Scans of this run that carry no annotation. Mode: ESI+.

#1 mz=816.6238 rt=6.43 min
1) 184.0730 130
2) 369.3528 10
3) 758.5670 999
4) 808.5906 13
5) 816.6120 351

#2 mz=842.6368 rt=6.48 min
1) 184.0728 103
2) 784.5822 999
3) 824.6399 11
4) 842.6322 285

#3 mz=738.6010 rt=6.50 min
1) 147.1168 11
2) 161.1301 29
3) 184.0717 22
4) 261.2558 14
5) 271.1971 18
6) 273.2521 17
7) 301.2169 34
8) 317.2073 11
9) 352.2130 20
10) 353.2291 26
11) 367.3364 999
12) 368.3287 18
13) 369.3478 196
14) 370.3569 100
15) 371.3604 30
16) 383.3259 29
17) 385.3507 54
18) 553.4083 13
19) 581.5229 16
20) 667.5442 60
21) 685.5228 21
22) 685.5536 77
23) 702.5716 11
24) 703.5436 15
25) 720.5589 222
26) 721.5364 66
27) 721.5603 11
28) 738.5970 712

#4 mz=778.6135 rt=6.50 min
1) 184.0762 125
2) 237.0425 23
3) 315.1436 40
4) 339.1951 43
5) 357.1998 58
6) 367.3310 39
7) 369.3505 471
8) 370.3580 29
9) 375.2146 41
10) 383.3301 23
11) 409.2137 26
12) 411.3615 56
13) 465.3258 32
14) 465.3441 23
15) 502.3323 36
16) 505.3469 38
17) 579.5320 999
18) 595.4987 39
19) 720.5539 66
20) 725.5270 37
21) 725.5488 80
22) 731.6030 173
23) 731.6316 49
24) 743.5580 116
25) 743.6182 29
26) 758.5637 41
27) 761.5649 114
28) 772.5925 38

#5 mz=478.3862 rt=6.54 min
1) 88.1135 999
2) 149.0230 15
3) 299.0616 29
4) 371.0988 16
5) 461.2932 53
6) 461.3815 59
7) 461.4491 36
8) 478.3832 612

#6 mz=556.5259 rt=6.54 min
1) 60.0466 10
2) 135.1181 10
3) 147.1160 14
4) 149.1332 7
5) 161.1324 20
6) 175.1493 9
7) 193.1957 9
8) 203.1762 7
9) 229.1949 7
10) 243.2104 15
11) 252.2728 9
12) 256.2612 22
13) 259.2388 9
14) 264.2671 65
15) 265.2477 23
16) 282.2797 105
17) 287.2720 8
18) 300.2890 100
19) 318.2989 44
20) 369.3511 516
21) 370.3504 10
22) 371.2325 23
23) 373.1080 10
24) 502.4958 9
25) 520.5043 46
26) 538.5148 557
27) 539.4220 35
28) 556.5283 999

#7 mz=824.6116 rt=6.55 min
1) 184.0728 117
2) 185.0775 6
3) 369.3507 13
4) 495.4084 8
5) 525.3750 8
6) 526.3275 5
7) 551.3799 6
8) 577.5095 6
9) 577.5237 5
10) 736.5811 5
11) 747.5845 9
12) 764.5792 10
13) 765.4671 6
14) 765.4955 8
15) 766.5681 213
16) 789.6145 9
17) 794.5574 6
18) 796.5699 9
19) 797.5856 5
20) 806.5642 17
21) 806.6177 7
22) 807.6713 6
23) 821.9646 10
24) 824.6057 999

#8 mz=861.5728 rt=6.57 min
1) 163.1119 63
2) 179.1056 34
3) 184.0726 102
4) 207.1365 58
5) 217.1573 76
6) 219.1738 739
7) 260.1626 33
8) 263.1984 47
9) 307.1204 60
10) 346.1770 68
11) 362.1709 84
12) 363.1785 83
13) 524.2764 85
14) 525.2818 81
15) 564.3410 184
16) 581.3447 96
17) 632.3235 129
18) 686.3718 104
19) 687.3791 52
20) 688.3889 76
21) 742.4399 71
22) 743.4432 255
23) 770.5002 53
24) 773.5745 36
25) 774.5900 112
26) 782.5059 111
27) 798.5056 72
28) 799.5079 999

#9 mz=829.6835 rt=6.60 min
1) 184.0728 184
2) 219.1742 40
3) 369.3523 40
4) 383.3738 10
5) 472.2337 7
6) 646.4795 11
7) 646.5430 9
8) 658.4344 8
9) 732.5619 7
10) 742.5477 12
11) 742.5726 32
12) 756.4719 6
13) 756.4933 10
14) 770.5490 6
15) 770.6088 11
16) 771.6083 35
17) 784.5860 12
18) 794.5511 6
19) 794.5927 10
20) 811.5773 18
21) 811.6049 24
22) 811.6582 8
23) 812.5364 28
24) 812.5685 20
25) 812.5923 25
26) 812.6208 22
27) 827.0359 8
28) 829.6719 999

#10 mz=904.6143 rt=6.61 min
1) 163.1107 49
2) 217.1582 105
3) 218.1593 47
4) 219.1742 662
5) 220.1765 230
6) 306.1110 69
7) 468.2103 94
8) 469.2157 69
9) 519.1957 101
10) 520.2015 178
11) 524.2732 244
12) 525.2810 349
13) 575.2499 53
14) 576.2621 216
15) 630.3181 69
16) 631.3260 309
17) 632.3315 337
18) 687.3784 169
19) 688.3861 181
20) 743.4440 150
21) 744.4468 192
22) 760.4675 80
23) 761.4752 55
24) 761.5037 53
25) 771.5106 79
26) 817.5601 45
27) 887.6035 106
28) 904.6250 999

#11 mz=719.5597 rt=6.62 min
1) 135.1166 5
2) 147.1154 7
3) 161.1319 10
4) 175.1474 6
5) 184.0729 106
6) 185.0756 15
7) 243.2105 7
8) 333.2086 16
9) 351.2148 29
10) 367.3296 6
11) 369.3510 220
12) 370.3541 6
13) 383.3302 15
14) 683.5461 7
15) 701.5451 34
16) 717.2446 5
17) 719.5682 999

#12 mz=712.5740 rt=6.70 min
1) 313.2790 10
2) 339.2882 33
3) 367.3336 49
4) 369.3500 30
5) 382.1094 16
6) 383.3299 999
7) 413.2864 53
8) 439.3037 53
9) 577.5176 125
10) 659.5405 16
11) 677.5469 360
12) 695.5603 101
13) 712.5707 307

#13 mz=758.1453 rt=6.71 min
1) 124.9991 21
2) 184.0729 999
3) 185.0768 16
4) 369.3519 27
5) 370.3536 47

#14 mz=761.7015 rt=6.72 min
1) 86.0979 33
2) 125.0002 89
3) 184.0733 999
4) 184.8496 18
5) 184.9620 43
6) 185.0757 433
7) 496.3382 28
8) 497.3412 33
9) 505.3484 18
10) 578.5187 27
11) 759.1436 193

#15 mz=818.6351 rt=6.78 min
1) 184.0731 138
2) 760.5828 999

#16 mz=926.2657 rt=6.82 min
1) 184.0722 14
2) 281.0504 24
3) 283.0526 14
4) 341.0151 21
5) 342.0171 15
6) 343.0169 16
7) 355.0709 116
8) 356.0706 46
9) 357.0675 70
10) 371.1024 100
11) 372.1004 43
12) 373.1019 64
13) 429.0876 79
14) 430.0847 47
15) 431.0887 83
16) 445.1238 54
17) 446.1165 30
18) 447.1183 45
19) 447.1435 17
20) 505.1017 23
21) 520.1418 13
22) 579.1290 15
23) 810.5780 18
24) 811.6014 49
25) 875.2120 12
26) 891.2257 78
27) 891.2512 33
28) 926.2660 999

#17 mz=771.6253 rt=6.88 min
1) 147.1162 33
2) 161.1328 66
3) 184.0730 999
4) 185.0776 71
5) 243.2111 56
6) 244.2206 47
7) 259.2383 32
8) 331.1859 33
9) 350.2027 34
10) 367.2164 35
11) 368.2167 33
12) 369.3513 752
13) 370.3547 975
14) 384.3657 37
15) 718.5475 49
16) 718.5818 31
17) 736.5533 150
18) 753.6006 37
19) 754.5544 37
20) 769.1480 48

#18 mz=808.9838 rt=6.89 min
1) 86.0986 11
2) 124.9993 12
3) 146.9810 27
4) 184.0733 595
5) 185.0763 105
6) 186.0778 33
7) 369.3502 11
8) 603.5318 58
9) 625.5155 264
10) 749.5062 303
11) 786.5969 518
12) 787.6019 999
13) 788.6034 962
14) 789.6063 456
15) 790.6140 55

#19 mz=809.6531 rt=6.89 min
1) 125.0002 7
2) 184.0735 365
3) 604.5314 8
4) 625.5164 13
5) 626.5173 36
6) 649.5120 6
7) 749.5056 11
8) 750.5119 60
9) 773.5097 7
10) 786.5966 44
11) 787.5993 11
12) 788.6039 8
13) 789.6174 5
14) 790.6230 6
15) 791.6407 12
16) 809.6431 999

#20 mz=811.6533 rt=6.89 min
1) 86.0982 36
2) 125.0006 76
3) 184.0734 999
4) 184.9626 47
5) 185.0761 407
6) 524.3694 33
7) 525.3712 44
8) 808.9985 242

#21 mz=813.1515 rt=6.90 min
1) 86.0979 15
2) 125.0004 40
3) 184.0739 999
4) 185.0770 245
5) 186.0775 103
6) 809.9979 16
7) 811.5989 43

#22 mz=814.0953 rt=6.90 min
1) 125.0009 37
2) 184.0736 999
3) 185.0762 308
4) 186.0770 152
5) 758.5616 38

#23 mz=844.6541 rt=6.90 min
1) 184.0731 125
2) 786.5992 999
3) 844.6505 209

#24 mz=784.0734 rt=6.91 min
1) 125.0035 36
2) 184.0728 999
3) 185.0774 66
4) 189.1619 17
5) 222.9005 19
6) 227.1804 24
7) 369.3359 24
8) 369.3600 122
9) 370.3565 15
10) 371.3560 24
11) 383.3695 25
12) 397.3785 31
13) 398.3836 12
14) 724.4967 25
15) 761.5760 73
16) 762.5831 138
17) 763.5999 98
18) 765.6248 26
19) 780.5463 35
20) 782.0828 26

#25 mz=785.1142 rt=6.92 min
1) 124.9991 49
2) 184.0729 999
3) 185.0751 68
4) 186.0744 42
5) 363.1776 22
6) 369.3491 184
7) 370.3535 118
8) 383.3516 11
9) 383.3687 31
10) 723.4979 15
11) 749.5388 30
12) 750.5573 25
13) 760.5988 30
14) 761.5493 30
15) 761.6057 25
16) 766.5662 65
17) 767.5668 15
18) 782.5591 78
19) 783.5472 27
20) 783.5695 42

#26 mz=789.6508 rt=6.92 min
1) 124.9997 27
2) 184.0733 999
3) 185.0761 471
4) 186.0773 344
5) 187.0805 45
6) 786.5958 32
7) 787.0739 88

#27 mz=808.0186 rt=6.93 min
1) 184.0733 465
2) 185.0758 51
3) 625.5166 22
4) 749.5082 31
5) 786.6002 987
6) 787.6026 999
7) 788.6051 304

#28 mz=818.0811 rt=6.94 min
1) 184.0755 31
2) 502.3274 39
3) 503.3276 21
4) 504.3166 9
5) 506.2959 7
6) 506.3594 85
7) 507.3618 30
8) 516.3154 8
9) 526.3270 59
10) 527.3286 15
11) 603.5306 9
12) 604.5348 13
13) 604.5536 6
14) 628.5369 15
15) 665.9492 6
16) 675.4417 16
17) 675.9394 38
18) 676.4519 7
19) 760.5779 17
20) 765.4888 9
21) 786.4443 7
22) 786.5895 16
23) 787.6039 17
24) 808.5886 7
25) 810.6061 21
26) 811.6053 12
27) 818.0745 999

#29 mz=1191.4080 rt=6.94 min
1) 184.0727 60
2) 786.6006 999
3) 787.6025 159
4) 788.6021 17
5) 808.5841 51
6) 809.5847 51
7) 810.5990 500
8) 811.6017 63

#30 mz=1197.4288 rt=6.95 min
1) 184.0724 60
2) 786.5994 999
3) 787.6024 920
4) 788.6050 285
5) 789.6106 17
6) 1180.3993 11

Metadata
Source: Rattus norvegicus
Method: reversed phase LC-QTOF
Feeding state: Fed
Genotype: low capacity runner
Treatment: caloric restriction 40%
Time: 52 weeks of diet
Material: plasma
Project: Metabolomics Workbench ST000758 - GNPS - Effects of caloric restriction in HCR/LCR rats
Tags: Metabolomics Workbench, ST000758, MS analysis
Repository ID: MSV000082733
